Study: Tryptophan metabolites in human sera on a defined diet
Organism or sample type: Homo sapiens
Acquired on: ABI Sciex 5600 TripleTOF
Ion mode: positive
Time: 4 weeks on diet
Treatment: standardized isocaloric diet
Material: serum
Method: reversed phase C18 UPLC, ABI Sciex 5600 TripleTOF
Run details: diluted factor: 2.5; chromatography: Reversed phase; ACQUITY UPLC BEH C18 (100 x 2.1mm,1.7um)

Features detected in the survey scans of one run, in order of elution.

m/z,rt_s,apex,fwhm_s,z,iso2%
288.937,193,1.0e2,9,-,-
215.997,193,9.7e1,16,-,-
137.074,196,6.2e2,14,-,-
121.039,196,3.1e2,9,-,-
109.074,196,2.5e2,16,-,-
127.088,196,1.7e2,11,-,-
111.054,196,1.4e2,18,-,-
81.076,196,1.3e2,14,-,-
199.119,198,3.4e2,18,-,-
268.997,198,2.4e2,11,-,-
141.105,198,2.0e2,11,-,-
154.102,198,1.9e2,32,-,-
201.979,198,1.8e2,11,-,-
355.113,198,1.7e2,39,-,-
181.103,198,1.6e2,18,-,-
111.092,198,1.3e2,16,-,-
197.980,198,1.0e2,9,-,-
230.126,198,9.4e1,21,-,-
124.095,198,9.2e1,21,-,-
128.119,198,8.2e1,18,-,-
163.093,198,7.9e1,23,-,-
355.154,198,7.8e1,18,-,-
85.948,198,7.5e1,80,-,-
200.114,198,7.3e1,30,-,-
97.072,200,9.4e1,48,-,-
139.089,203,5.6e2,9,-,-
391.333,203,5.5e2,12,-,-
225.283,203,4.8e2,18,-,-
465.504,203,4.2e2,18,-,-
177.967,203,4.2e2,12,-,-
371.148,203,3.8e2,14,1,-
288.934,203,3.6e2,9,-,-
313.184,203,3.3e2,16,-,-
211.952,203,3.3e2,16,-,-
241.280,203,3.3e2,60,-,-
167.087,203,3.3e2,34,-,-
367.347,203,2.9e2,14,-,-
203.113,203,2.7e2,18,-,-
193.941,203,2.7e2,12,-,-
270.922,203,2.6e2,25,-,-
128.983,203,2.5e2,44,-,-
253.209,203,2.5e2,25,-,-
99.052,203,2.4e2,9,-,-
157.101,203,2.4e2,9,-,-
341.135,203,2.3e2,60,-,-
98.992,203,2.3e2,18,-,-
141.084,203,2.3e2,16,-,-
351.348,203,2.1e2,16,-,-
139.126,203,2.1e2,9,-,-
189.029,203,2.0e2,14,-,-
138.071,203,1.9e2,16,-,-
163.129,203,1.7e2,9,-,-
243.915,203,1.6e2,16,-,-
121.075,203,1.6e2,14,-,-
342.140,203,1.6e2,18,-,-
161.988,203,1.5e2,18,-,-
182.103,203,1.5e2,9,-,-
212.998,203,1.5e2,62,-,-
172.116,203,1.4e2,21,-,-
143.096,203,1.4e2,39,-,-
115.097,203,1.3e2,39,-,-
148.108,203,1.3e2,25,-,-
158.170,203,1.3e2,9,-,-
227.964,203,1.3e2,28,-,-
369.361,203,1.3e2,25,-,-
221.180,203,1.2e2,23,-,-
170.135,203,1.1e2,34,-,-
124.051,203,1.1e2,37,-,-
146.948,203,1.1e2,25,-,-
105.079,203,9.1e1,16,-,-
82.020,203,8.4e1,46,-,-
153.070,203,7.6e1,28,-,-
130.020,203,6.4e1,25,-,-
274.125,203,6.2e1,18,-,-
241.185,203,5.8e1,14,-,-
221.141,203,5.5e1,14,-,-
158.134,205,3.6e2,21,-,-
101.068,205,2.0e2,9,-,-
136.935,205,2.0e2,23,-,-
290.915,205,1.9e2,18,-,-
155.098,205,1.9e2,16,-,-
197.937,205,1.7e2,21,-,-
235.197,205,1.5e2,51,-,-
83.056,205,1.3e2,23,-,-
74.066,205,9.2e1,90,-,-
169.114,207,8.0e2,11,-,-
142.100,207,4.8e2,11,-,-
193.143,207,2.1e2,34,-,-
157.115,207,7.9e1,23,-,-
143.121,207,7.6e1,39,-,-
79.005,207,6.3e1,14,-,-
88.083,207,5.2e1,18,-,-
162.014,209,1.6e2,34,-,-
125.071,209,1.4e2,25,-,-
230.129,209,1.2e2,21,-,-
113.044,209,8.5e1,55,-,-
194.103,212,1.0e3,14,-,-
165.072,212,3.9e2,7,-,-
149.106,212,3.6e2,14,-,-
236.966,212,3.3e2,16,-,-
135.958,212,2.6e2,9,-,-
202.975,212,2.5e2,9,-,-
87.951,212,2.1e2,23,-,-
107.960,212,2.0e2,9,-,-
152.087,212,1.8e2,11,-,-
293.886,212,1.7e2,23,-,-
138.993,212,1.6e2,18,-,-
358.244,212,1.6e2,23,-,-
110.018,212,1.3e2,7,-,-
202.129,212,1.0e2,44,-,-
123.091,212,1.0e2,32,-,-
68.999,212,1.0e2,44,-,-
141.997,212,9.8e1,16,-,-
234.972,212,8.4e1,18,-,-
102.963,212,7.9e1,23,-,-
105.963,212,7.6e1,18,-,-
174.096,212,7.3e1,34,-,-
115.049,212,6.9e1,37,-,-
203.075,214,3.4e2,9,-,-
113.117,214,1.1e2,41,-,-
141.083,214,9.6e1,74,-,-
158.018,214,9.1e1,30,-,-
85.001,214,5.3e1,46,-,-
146.075,216,2.1e2,14,-,-
197.103,216,1.1e2,18,-,-
74.942,216,1.1e2,18,-,-
142.951,216,8.3e1,16,-,-
75.050,216,6.0e1,41,-,-
155.018,219,5.8e2,7,-,-
168.079,219,5.3e2,12,-,-
121.039,219,4.2e2,12,-,-
72.086,219,3.9e2,14,-,-
212.123,219,1.6e2,21,-,-
195.100,219,1.5e2,30,-,-
243.910,219,8.9e1,18,-,-
119.098,219,8.3e1,30,-,-
55.057,219,6.2e1,18,-,-
171.097,221,2.3e2,14,-,-
371.361,221,1.7e2,71,-,-
327.117,221,1.3e2,12,-,-
197.108,221,1.1e2,23,-,-
236.198,221,1.0e2,28,-,-
146.132,221,7.7e1,41,-,-
148.952,221,7.5e1,23,-,-
128.119,221,6.7e1,14,-,-
147.094,221,6.7e1,16,-,-
129.984,221,6.7e1,18,-,-
224.093,221,6.1e1,44,-,-
196.933,221,5.5e1,9,-,-
218.891,221,5.5e1,25,-,-
166.103,223,4.2e2,16,-,-
239.176,223,2.8e2,14,-,-
107.058,223,1.8e2,18,-,-
95.057,223,1.1e2,23,-,-
188.115,223,1.0e2,9,-,-
165.071,226,2.7e2,16,-,-
136.087,228,7.6e2,16,-,-
114.101,228,7.5e2,9,-,-
182.100,228,7.3e2,14,-,-
121.076,228,3.1e2,9,-,-
116.081,228,2.0e2,14,-,-
179.125,228,9.1e1,44,-,-
177.071,228,6.8e1,16,-,-
199.119,230,1.0e3,7,-,-
239.115,230,4.5e2,11,-,-
234.118,230,1.5e2,48,-,-
125.979,230,1.2e2,11,-,-
97.073,230,1.0e2,14,-,-
159.978,235,4.6e2,16,-,-
227.964,235,2.5e2,11,-,-
169.111,235,2.5e2,11,-,-
187.079,235,2.4e2,39,-,-
111.053,235,2.4e2,9,-,-
133.040,235,2.2e2,14,-,-
132.079,235,2.2e2,11,-,-
181.105,235,2.0e2,28,-,-
171.015,235,1.8e2,16,-,-
109.074,235,1.6e2,14,-,-
140.001,235,1.6e2,18,-,-
108.053,235,1.6e2,25,-,-
132.974,235,1.3e2,14,-,-
212.995,235,1.2e2,23,-,-
218.129,235,1.2e2,37,-,-
238.968,235,1.2e2,21,-,-
175.134,235,1.0e2,30,-,-
230.972,235,1.0e2,14,-,-
122.071,235,9.2e1,28,-,-
124.051,235,8.7e1,53,-,-
103.967,235,8.5e1,18,-,-
135.057,235,8.5e1,32,-,-
245.883,235,6.6e1,14,-,-
136.075,237,5.7e2,71,-,-
231.146,237,5.5e2,9,-,-
146.074,237,2.8e2,11,-,-
110.070,237,2.2e2,28,-,-
123.067,237,2.1e2,16,-,-
183.123,237,1.1e2,18,-,-
395.378,237,1.0e2,21,-,-
202.971,237,8.9e1,18,-,-
53.847,237,8.4e1,60,-,-
